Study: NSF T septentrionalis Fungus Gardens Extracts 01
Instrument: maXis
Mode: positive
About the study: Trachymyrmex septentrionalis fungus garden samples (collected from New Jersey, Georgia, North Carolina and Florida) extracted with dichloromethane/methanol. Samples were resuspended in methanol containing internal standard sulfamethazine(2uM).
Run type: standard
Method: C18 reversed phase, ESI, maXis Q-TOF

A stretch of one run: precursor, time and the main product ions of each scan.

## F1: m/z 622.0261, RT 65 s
m/z  int
188.8990  59
208.9705  112
251.9328  166
275.9309  102
322.0807  182
340.7560  109
341.0306  133
372.9457  88
381.9265  153
425.9244  131
435.0029  66
460.7582  44
464.9225  121
477.9774  110
479.0035  117
484.9768  88
485.1310  97
531.7634  56
540.0101  314
541.0114  65
558.0181  85
622.0237  999

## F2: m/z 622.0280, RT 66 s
m/z  int
198.0446  91
207.0679  71
331.9579  85
357.9913  72
372.9482  66
373.9549  103
394.0331  89
430.0760  70
438.8934  58
455.9951  70
489.0721  58
510.8735  80
511.8189  64
512.8576  71
513.8247  73
540.0023  202
540.1665  64
558.0143  156
567.1143  92
577.1441  99
603.7523  73
622.0344  999

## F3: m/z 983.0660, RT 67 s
m/z  int
291.1274  126
325.1889  79
380.9496  94
430.0871  71
486.8492  128
585.8475  91
646.6780  106
674.7913  99
680.5880  112
680.6717  102
719.2298  82
753.8817  112
788.5773  128
793.6957  85
812.8358  99
819.9200  125
922.0189  999
922.1041  93
923.0133  274
924.0056  140
944.0499  99
981.0386  131

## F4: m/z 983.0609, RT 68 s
m/z  int
297.0945  135
517.9967  90
528.1155  102
606.8281  92
608.0324  93
650.7250  108
712.8077  99
724.6519  80
733.8309  99
737.8365  85
743.8563  76
754.9109  85
789.4825  71
848.8899  92
922.0131  999
922.1185  71
922.9991  274
923.0899  150
924.0287  76
924.1303  101
979.6056  67
979.9575  92

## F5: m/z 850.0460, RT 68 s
m/z  int
430.9560  117
468.0771  131
482.9612  77
523.1309  96
532.9022  58
548.3560  88
563.9622  74
578.8262  85
584.9834  95
596.7650  79
638.9205  46
645.7776  106
675.9641  44
698.9594  104
700.2327  73
700.9284  123
807.9941  999
809.0057  395
809.9743  84
846.6848  51

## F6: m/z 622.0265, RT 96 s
m/z  int
290.9292  58
318.8837  112
324.8292  131
358.9737  64
385.9363  110
393.9721  92
411.8641  150
415.9643  91
437.0282  139
452.9397  62
464.9665  109
469.9275  106
477.9967  226
493.9854  69
496.0688  93
511.8793  77
514.7589  82
532.8406  73
540.0115  73
557.9892  58
562.7347  58
622.0296  999

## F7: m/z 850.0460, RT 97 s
m/z  int
357.2498  199
458.1751  72
462.6727  84
538.8008  115
563.7739  86
583.0715  122
585.7409  81
586.9132  161
590.9092  131
601.2921  145
607.8099  79
615.3010  165
634.8486  115
642.7758  175
647.7202  159
653.8649  159
698.7932  111
717.9438  174
738.8786  84
808.0016  999
809.0063  152
809.0900  102

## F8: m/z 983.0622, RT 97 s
m/z  int
252.8446  92
483.5189  116
574.6851  82
591.0265  75
607.9783  102
655.8842  82
664.8578  75
695.5263  105
696.8276  80
712.6425  82
737.6630  80
747.0091  74
749.8496  86
780.8738  86
785.8990  66
793.2087  74
814.5851  72
825.0620  64
922.0087  999
922.0776  154
923.0237  137
943.9937  157

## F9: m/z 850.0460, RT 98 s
m/z  int
319.9282  99
432.9588  120
460.1543  104
539.9547  74
546.7865  93
580.6747  122
606.8747  77
610.0874  53
624.8758  107
625.9027  125
692.9544  87
700.6961  131
704.7737  105
759.2691  108
807.9990  999
808.1501  105
808.9913  335

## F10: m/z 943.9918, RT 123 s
m/z  int
355.9474  153
528.6594  94
534.6215  84
547.9246  89
568.8466  102
574.8478  149
607.7897  124
639.0847  146
640.8973  82
681.2581  151
684.7645  107
685.7746  94
698.7192  118
700.6678  138
704.7355  133
743.9059  109
753.8762  123
759.0289  138
760.8328  89
773.0240  77
801.0164  87
943.9962  999

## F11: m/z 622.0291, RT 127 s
m/z  int
279.9840  66
286.9366  53
292.9724  74
324.0386  61
370.0740  67
372.8611  58
387.9798  83
393.9687  80
401.9297  89
414.8003  54
426.8190  106
444.4586  74
458.8183  63
473.8379  53
490.0845  51
498.0030  73
527.0203  51
540.0025  264
541.0040  57
558.0334  61
577.9180  82
622.0303  999

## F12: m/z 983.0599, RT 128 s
m/z  int
342.0100  120
524.7598  83
566.8657  79
616.6591  90
626.8611  124
653.7194  103
672.9182  139
674.7256  130
678.8652  75
753.8974  100
761.7749  62
866.6431  49
866.9144  134
913.8775  139
922.0108  999
922.1013  94
922.9805  94
923.0385  205
944.0005  286
980.0653  102

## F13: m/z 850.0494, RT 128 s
m/z  int
267.1594  89
405.8860  83
443.2972  85
452.8723  100
486.7787  100
556.9572  85
562.7701  77
576.0468  92
582.6257  97
583.0125  82
586.8005  122
612.7109  106
639.9156  91
646.7565  103
656.9990  125
673.3149  125
675.9653  77
724.9592  79
725.2167  114
791.9889  158
808.0021  999
808.9946  156

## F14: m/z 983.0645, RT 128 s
m/z  int
321.9477  197
355.0795  96
426.8311  85
477.0106  57
477.9312  97
562.8292  101
619.8286  134
626.7178  75
645.8504  77
648.7953  112
697.7775  90
702.9546  81
708.9189  59
742.7800  96
762.0745  61
768.8868  53
837.5189  66
851.5780  50
865.0223  90
870.8850  107
922.0094  999
923.0096  291

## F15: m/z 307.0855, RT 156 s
m/z  int
175.1467  113
184.0068  523
185.0198  127
186.0030  71
186.0368  351
187.0336  213
197.0827  108
204.0448  583
205.0453  148
208.9896  41
213.1174  437
214.0986  147
220.0722  69
222.0230  54
241.1074  840
241.1444  90
242.1062  119
250.0036  65
289.0918  154
290.0742  82
305.1547  57
307.0839  999

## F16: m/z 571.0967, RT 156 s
m/z  int
279.0883  64
293.0150  211
301.0730  999
302.0758  126
303.0661  45

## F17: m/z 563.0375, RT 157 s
m/z  int
186.0308  139
189.1145  75
259.0262  119
272.0500  86
279.0854  159
290.0097  84
293.0130  999
294.0091  147
296.0047  90
297.9644  68
311.0216  131
326.9841  267
344.9921  239
349.9081  71
354.9968  103
357.2231  80
362.0704  140
363.0060  173
378.9925  72
490.1811  89
532.0544  82
539.0793  74

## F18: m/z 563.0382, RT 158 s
m/z  int
204.0421  104
233.0755  44
249.0060  43
271.0287  71
279.0934  44
279.1229  42
293.0147  999
294.0168  221
294.9886  45
295.1201  68
308.9767  116
310.9839  53
311.0200  50
328.0045  55
344.9963  101
345.0226  61
346.9977  67
363.0107  241
376.0964  51
441.4789  62
461.0245  57
521.9792  44

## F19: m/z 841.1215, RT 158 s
m/z  int
293.0134  401
294.0168  58
301.0723  999
302.0767  111
303.0704  42

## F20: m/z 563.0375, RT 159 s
m/z  int
279.0924  129
293.0155  999
294.0108  61
295.0097  91
310.9803  41
311.0256  71
345.0016  43
345.9997  52
363.0087  213
503.9567  47

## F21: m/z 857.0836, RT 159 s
m/z  int
204.0410  107
279.0852  171
293.0121  545
294.0109  169
301.0714  242
302.0734  141
314.9969  999
316.0039  127
333.0201  113
363.0012  237
545.9884  104
566.0137  191
578.9908  136
583.0394  175
587.0583  133
597.0222  120
601.0330  175
605.0647  166
606.0659  191
618.9994  190
620.0172  155
620.9888  190

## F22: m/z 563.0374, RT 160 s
m/z  int
271.0308  41
293.0138  999
294.0127  109
308.9779  74
311.0208  115
326.9947  59
345.0017  116
363.0132  112

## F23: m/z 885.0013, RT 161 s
m/z  int
204.0439  76
293.0111  157
297.0070  101
323.0567  119
363.0095  139
365.0267  125
447.5302  101
478.9380  93
485.9510  78
579.0063  639
580.0007  236
581.0030  204
597.0191  999
598.0146  391
599.0029  264
607.0497  76
615.2300  88
617.0420  73
617.4694  76
618.0458  77
653.0883  92
656.4734  72

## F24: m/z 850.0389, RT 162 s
m/z  int
293.0139  143
294.0256  57
301.0738  999
302.0715  100
303.0646  89
314.9977  60
426.9038  64
476.8731  48
488.8863  71
497.1190  51
564.9938  49
579.0006  86
584.6356  69
600.9797  83
605.3475  65
617.9888  48
624.4295  55
651.4935  61
662.0715  78
716.9619  54
807.9976  518
811.0128  63

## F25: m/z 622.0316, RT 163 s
m/z  int
389.4208  162
391.0189  48
393.9646  101
396.9595  91
413.9793  96
414.9749  118
438.8998  75
448.9528  133
451.4228  115
459.4391  109
466.8733  98
494.0089  84
511.9556  52
514.8721  62
520.9919  58
540.0035  91
558.0125  193
558.0562  81
561.8188  65
586.9291  78
610.0621  60
622.0310  999

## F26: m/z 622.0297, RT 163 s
m/z  int
286.9887  90
306.9458  60
343.0614  76
350.2093  70
351.9591  70
354.9567  55
366.9821  89
380.8484  76
413.9786  57
420.3805  56
423.5025  101
440.0182  117
443.8791  111
451.9301  92
477.9883  75
479.4286  83
484.8834  104
499.5133  48
504.9485  102
517.9930  61
539.9941  129
622.0289  999

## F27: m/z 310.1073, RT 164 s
m/z  int
182.0606  88
210.0538  170
210.0942  219
211.0997  41
236.0706  78
238.0861  999
239.0917  225
276.9011  48
282.0733  367
283.0787  89
310.1077  289

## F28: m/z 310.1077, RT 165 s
m/z  int
182.0601  87
210.0569  71
210.0922  95
238.0856  999
239.0892  165
282.0764  327
283.0760  56
310.1070  356

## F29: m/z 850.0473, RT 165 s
m/z  int
293.0044  81
301.0683  73
315.0032  41
334.9763  168
477.7656  51
516.9496  98
566.1663  112
572.6941  75
589.1131  104
601.9614  68
607.6876  60
614.7849  59
645.8749  64
650.9568  108
677.9765  45
678.9240  65
688.8356  42
700.8099  66
705.1959  69
763.9941  41
807.9989  999
809.0047  240

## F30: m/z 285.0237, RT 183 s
m/z  int
171.0720  78
175.9741  86
183.0522  80
184.0775  734
185.0798  100
191.9600  72
192.0022  50
193.9622  57
218.0317  87
219.0482  999
220.0527  94
221.0181  76
221.0469  505
232.0408  80
252.1277  42
285.0240  463

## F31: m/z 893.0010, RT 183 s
m/z  int
285.0244  413
286.0285  160
287.0194  272
307.0056  140
328.9842  89
464.9712  78
465.9759  102
468.9796  103
482.9932  82
483.9922  116
484.4900  104
606.9878  397
608.9859  294
609.9837  87
624.9961  950
625.9975  259
626.9926  999
627.9914  97
628.0181  81
628.9874  151
630.9861  77
648.9694  103

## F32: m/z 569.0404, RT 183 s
m/z  int
285.0240  999
286.0261  110
287.0212  208

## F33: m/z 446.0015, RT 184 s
m/z  int
253.0043  104
254.0574  172
285.0331  311
286.0203  155
287.0316  179
288.0230  148
308.0048  117
308.1386  120
322.9688  261
335.9316  103
340.9751  151
343.9786  120
358.9924  999
359.9857  158
360.9910  437
361.0438  90
367.9866  96
377.0019  759
378.0068  244
379.0027  275
406.9661  273
429.1903  117

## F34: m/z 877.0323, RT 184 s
m/z  int
307.0034  999
308.0084  113
309.0020  272
310.0004  53

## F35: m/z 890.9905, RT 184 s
m/z  int
285.0152  518
287.0252  194
307.0028  311
330.9754  206
340.9718  150
342.9777  150
358.9799  146
360.9979  134
377.0048  254
378.9946  164
464.9829  146
474.9798  135
484.9936  194
606.9786  266
608.9793  379
610.9657  236
624.9930  999
626.0029  158
626.9907  425
627.9932  162
633.5821  144
814.9462  135

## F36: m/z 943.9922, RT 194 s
m/z  int
241.1160  71
260.8183  55
338.1129  79
361.2058  75
451.4735  120
523.0159  85
530.9560  73
536.7132  85
565.0554  55
580.0617  52
589.9769  70
602.2005  88
625.0388  64
642.8152  55
652.1237  63
657.8468  97
669.7385  60
706.2325  80
718.7496  52
749.7372  53
770.9686  55
943.9919  999

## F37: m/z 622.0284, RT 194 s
m/z  int
309.9409  91
341.1860  69
342.9155  85
348.8995  81
371.9816  86
375.9488  54
415.9709  108
416.8784  87
417.9345  73
428.9083  75
456.9800  78
468.0575  66
469.9371  65
477.9693  151
540.0083  242
541.0182  70
542.9509  54
558.0040  119
568.9230  70
578.6779  53
604.8507  104
622.0199  999

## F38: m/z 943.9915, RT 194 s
m/z  int
271.1502  70
330.9246  73
445.4808  57
482.4742  102
554.9338  54
555.7823  91
588.8056  55
634.6912  60
648.8248  113
665.9266  76
680.9240  45
686.4105  80
691.9644  81
703.9732  71
704.0110  55
710.1194  47
712.8772  62
735.6729  63
742.9430  70
796.8110  52
809.7448  49
943.9916  999

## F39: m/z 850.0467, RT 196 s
m/z  int
320.8660  88
380.3768  251
380.9853  101
474.8947  127
500.8064  105
524.9590  118
539.9048  84
567.4213  128
605.4811  120
609.1459  164
618.9404  110
640.8655  160
641.0856  128
655.9807  95
667.9805  86
692.7855  122
716.8054  110
721.8516  89
776.7953  105
807.9977  999
808.9874  95
809.0225  165

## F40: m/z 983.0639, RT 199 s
m/z  int
492.8716  148
497.1446  144
588.1711  193
650.8411  183
655.8704  148
657.0172  173
687.6985  113
688.9470  103
725.3157  130
736.0469  82
738.7434  93
746.9613  92
750.9607  125
751.8043  95
779.9012  90
848.1384  93
879.5338  84
888.5235  86
922.0022  999
923.0157  222
924.0007  113
927.2980  95

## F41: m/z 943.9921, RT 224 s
m/z  int
354.2625  74
361.1072  84
422.9678  95
497.2695  115
546.7719  73
632.2516  76
653.4846  135
687.9935  126
698.2024  97
700.8116  81
702.4025  93
715.3663  101
716.8755  88
748.1230  111
750.8872  84
760.8715  107
774.6255  81
785.9338  77
819.8115  104
833.8709  72
850.9191  98
943.9973  999

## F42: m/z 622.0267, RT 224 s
m/z  int
208.9816  123
246.9336  133
262.9173  128
288.9372  119
290.9261  114
292.9234  120
296.0963  123
304.8226  134
310.1069  92
353.9291  85
399.1270  89
400.8367  89
405.0004  88
439.8548  150
441.8941  131
460.9309  89
477.9849  197
498.8497  173
522.1979  97
540.0181  123
582.8205  163
622.0286  999

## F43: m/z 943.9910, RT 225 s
m/z  int
394.3029  138
418.9361  165
523.2336  163
568.8637  106
594.8826  106
618.0926  96
629.9158  120
633.9383  98
672.7556  83
694.9424  136
706.8140  136
734.7340  126
746.8492  102
792.8138  128
795.9155  136
810.9200  140
813.8108  81
845.7400  100
847.1293  145
902.0444  90
913.2029  120
943.9866  999

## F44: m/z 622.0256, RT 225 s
m/z  int
271.0494  98
330.9806  87
349.0709  97
363.2177  89
369.9628  69
412.0232  81
412.0737  91
422.9659  76
426.9297  73
430.9855  62
445.9937  67
458.7632  80
477.9907  75
489.0301  75
494.7318  60
501.0404  64
540.0064  312
543.2591  50
560.0638  66
563.0580  57
568.8782  77
622.0278  999

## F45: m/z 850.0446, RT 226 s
m/z  int
177.1046  90
209.1179  126
374.9589  135
410.2214  82
411.2646  78
442.5303  166
488.9048  70
536.9798  78
543.9731  110
545.0635  81
592.4907  97
617.9870  91
624.8476  99
631.0309  77
640.9674  77
677.1165  93
720.8510  74
730.7318  91
736.5901  86
752.2129  74
808.0038  999
809.0095  119

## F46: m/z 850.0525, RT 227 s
m/z  int
183.0271  113
304.8598  83
337.1066  86
338.1190  90
364.9655  102
377.0317  110
411.1256  97
434.9531  130
472.8141  68
495.9236  103
496.6939  70
551.0026  71
627.8389  87
631.9176  74
640.6610  70
646.0616  102
692.6813  87
692.9035  106
700.7591  94
731.3008  122
807.9976  999
809.0087  98

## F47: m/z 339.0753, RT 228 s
m/z  int
184.0141  215
194.9996  197
200.2159  56
201.0488  274
229.0717  94
249.1366  115
256.2646  454
257.2682  99
258.0681  175
261.0374  162
262.9653  119
264.9347  150
273.0569  54
273.1006  685
274.0998  202
279.0303  133
303.1195  137
317.2144  124
320.2048  117
321.2095  139
337.2018  117
339.0757  999

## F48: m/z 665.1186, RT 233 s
m/z  int
285.8921  139
311.0777  122
313.1648  130
333.0625  264
349.0200  135
355.0416  999
356.0450  140
369.0305  176
373.0684  174
403.0038  93
409.0584  124
454.4882  144
523.0139  108
528.0933  91
561.2267  97
564.1205  108
585.9756  97
592.9238  88
599.1256  91
645.1096  582
660.1057  91
661.0998  95

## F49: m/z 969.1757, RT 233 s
m/z  int
311.0774  86
333.0627  395
334.0766  76
349.0328  63
349.9974  63
355.0427  137
501.0690  61
504.0680  41
505.0571  69
513.0663  62
559.0063  51
659.1005  999
660.1055  366
661.1013  132
677.1302  45
681.1027  48
704.0522  48
735.0373  68
756.9915  54
805.1140  52
857.5123  61
919.0033  46

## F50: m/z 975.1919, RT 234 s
m/z  int
333.0629  133
355.0446  999
356.0467  204
357.0417  105

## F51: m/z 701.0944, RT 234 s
m/z  int
283.1342  52
311.0826  81
333.0634  791
334.0692  76
349.0341  142
350.0359  76
355.0456  999
356.0461  359
367.0409  67
385.0501  56
426.9959  43
441.7602  46
502.0603  43
559.1743  45
570.9830  54
602.4858  49
629.0354  72
638.0377  49
661.0803  58
661.1643  48
663.1345  82
681.0902  76

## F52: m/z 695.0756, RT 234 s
m/z  int
249.1897  84
327.1790  74
333.0616  197
349.0228  175
350.0272  72
367.0830  62
374.8847  105
385.0477  430
404.0205  84
404.9761  69
417.0441  77
424.9919  78
450.4804  77
525.0276  66
550.0582  65
583.9256  86
635.5171  84
659.1000  999
660.0998  218
661.0974  79
662.1052  71
677.1038  80

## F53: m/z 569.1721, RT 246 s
m/z  int
196.0301  133
212.0966  137
227.0865  126
286.8236  103
291.0884  999
292.0907  222
292.1129  127
318.1528  191
322.9987  145
348.9365  160
366.0927  108
370.0135  120
374.9000  127
376.9037  111
378.0434  123
398.1351  613
399.1371  226
400.1815  109
431.2137  106
439.8785  100
494.8513  148
557.0111  130

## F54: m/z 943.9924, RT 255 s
m/z  int
199.9739  139
249.1521  131
356.9209  119
491.5408  235
493.9223  135
503.9011  175
508.8590  148
602.7501  121
685.9270  119
687.0190  135
700.8591  102
706.7119  129
762.0526  148
772.6523  106
776.8285  100
782.5922  104
795.7836  123
804.0143  108
814.6429  129
864.8097  183
924.5865  121
943.9935  999

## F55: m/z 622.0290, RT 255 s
m/z  int
247.0101  171
296.9592  90
310.9286  109
333.2909  109
350.9460  158
352.8518  112
369.7544  80
385.2205  114
385.9626  144
415.9610  96
425.8719  104
442.9961  117
455.9908  79
479.9142  208
487.1198  97
489.0866  72
539.9884  104
540.0225  156
541.0168  116
558.0088  151
584.0380  122
622.0254  999

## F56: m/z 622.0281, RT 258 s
m/z  int
249.9309  118
281.9379  84
307.0110  62
315.8965  60
359.1135  82
373.0627  51
412.9026  115
424.8205  55
434.9274  75
451.9590  121
477.9931  166
478.9090  121
488.9182  66
489.1033  143
489.8366  37
501.9091  82
510.7913  95
540.0001  49
558.0012  108
566.7723  95
622.0341  999

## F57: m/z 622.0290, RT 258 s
m/z  int
232.9202  91
250.9134  66
288.9255  82
302.9829  82
318.2335  136
321.0163  96
373.9569  118
375.2794  97
410.9868  79
414.0629  122
415.0157  109
435.2369  95
442.0828  108
494.9702  82
502.2205  143
520.7894  91
521.0071  93
525.2047  67
529.2314  87
558.0292  137
561.3716  82
622.0321  999

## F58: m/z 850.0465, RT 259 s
m/z  int
226.9676  65
307.1630  131
318.9283  99
334.8899  167
456.9901  109
480.9834  92
489.9487  90
497.9388  77
562.7995  122
571.0543  112
575.3955  90
576.8314  80
580.9871  90
653.6617  96
656.6701  109
659.9517  71
680.7042  104
719.9716  76
737.9834  82
752.9849  66
807.9983  999
808.9946  281

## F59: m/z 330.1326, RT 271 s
m/z  int
192.9783  162
217.1295  68
228.1190  50
237.8820  80
247.0890  101
284.0935  999
284.1733  121
285.0994  213
302.1012  363
303.1097  107
311.1756  41
313.2048  97

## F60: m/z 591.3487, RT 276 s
m/z  int
233.1321  233
278.1902  999
279.1930  190

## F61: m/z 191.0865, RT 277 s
m/z  int
189.0704  443
189.1275  55
191.0840  999

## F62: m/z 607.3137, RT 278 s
m/z  int
178.0786  70
202.0783  114
213.0421  77
218.1093  106
233.1336  172
266.0606  108
278.1885  999
279.1949  291
313.1348  75
329.1246  93
365.1474  77
375.0198  100
400.8522  73
413.2614  75
420.9716  118
435.8851  128
443.0641  88
479.1996  92
490.9488  68
500.9442  65
524.0015  87
550.9243  84

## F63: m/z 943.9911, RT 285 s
m/z  int
299.0293  95
335.2229  122
342.8505  163
371.0376  161
407.0064  146
484.7039  133
507.0230  110
587.8530  126
589.9086  135
593.7620  136
657.9722  128
682.7703  99
698.7495  179
718.6677  108
767.8877  158
804.9993  110
810.1793  148
829.9496  102
901.9826  102
907.4615  97
911.1260  102
943.9897  999
